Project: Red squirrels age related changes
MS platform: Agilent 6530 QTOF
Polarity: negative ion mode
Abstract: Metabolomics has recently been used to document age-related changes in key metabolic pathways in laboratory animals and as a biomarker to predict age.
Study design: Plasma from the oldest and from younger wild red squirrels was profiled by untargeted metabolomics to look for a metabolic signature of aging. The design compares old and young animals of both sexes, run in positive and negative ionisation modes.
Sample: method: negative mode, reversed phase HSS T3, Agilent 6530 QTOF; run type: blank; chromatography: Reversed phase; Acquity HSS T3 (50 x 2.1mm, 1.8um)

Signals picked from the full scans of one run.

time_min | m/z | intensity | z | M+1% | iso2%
0.87 | 163.970 | 1.4e4 | - | - | -
0.87 | 279.014 | 1.4e4 | - | - | -
0.91 | 173.990 | 1.6e4 | - | - | -
0.91 | 649.120 | 1.0e4 | - | - | -
0.92 | 145.015 | 2.8e4 | - | - | -
0.92 | 146.984 | 1.4e4 | - | - | -
0.92 | 191.021 | 8.7e4 | 1 | 7 | -
0.95 | 174.983 | 7.3e4 | - | - | -
0.95 | 86.974 | 1.5e4 | 1 | 4 | -
0.96 | 343.013 | 3.2e4 | - | - | -
0.96 | 188.999 | 1.3e4 | - | - | -
0.97 | 200.996 | 5.4e4 | 1 | 7 | -
0.97 | 481.059 | 2.3e4 | 1 | 20 | 5
0.98 | 278.993 | 3.3e4 | 1 | 11 | -
0.98 | 124.962 | 2.4e4 | 1 | 5 | 37
0.98 | 187.000 | 2.4e4 | - | - | -
0.99 | 88.989 | 8.5e5 | 1 | 3 | 1
0.99 | 179.014 | 6.6e4 | 1 | 9 | 2
0.99 | 346.995 | 9.4e3 | 1 | 12 | -
1.01 | 649.098 | 2.6e4 | 1 | 26 | 6
1.02 | 166.980 | 5.7e5 | 1 | 6 | 1
1.02 | 335.009 | 5.5e5 | 1 | 12 | 2
1.02 | 356.991 | 7.8e4 | 1 | 15 | -
1.02 | 547.010 | 9.0e3 | 1 | 25 | 21
1.03 | 264.947 | 2.6e4 | 1 | 9 | 8
1.04 | 190.978 | 5.5e5 | 1 | 6 | 1
1.04 | 380.991 | 4.1e4 | 1 | 14 | 4
1.04 | 359.008 | 2.7e4 | 1 | 14 | 3
1.04 | 286.930 | 9.4e3 | 1 | 9 | -
1.07 | 292.086 | 1.2e4 | - | - | -
1.08 | 146.983 | 1.2e4 | 1 | 5 | 37
1.09 | 157.012 | 1.1e4 | 1 | 8 | -
1.10 | 313.065 | 2.0e4 | - | - | -
1.10 | 135.031 | 1.9e4 | 1 | 7 | -
1.12 | 117.019 | 1.0e5 | 1 | 5 | -
1.14 | 343.995 | 2.4e4 | 1 | 19 | -
1.15 | 279.039 | 1.3e4 | - | - | -
1.16 | 147.029 | 3.3e4 | 1 | 6 | -
1.22 | 173.009 | 3.6e4 | - | - | -
1.22 | 129.034 | 1.9e4 | - | - | -
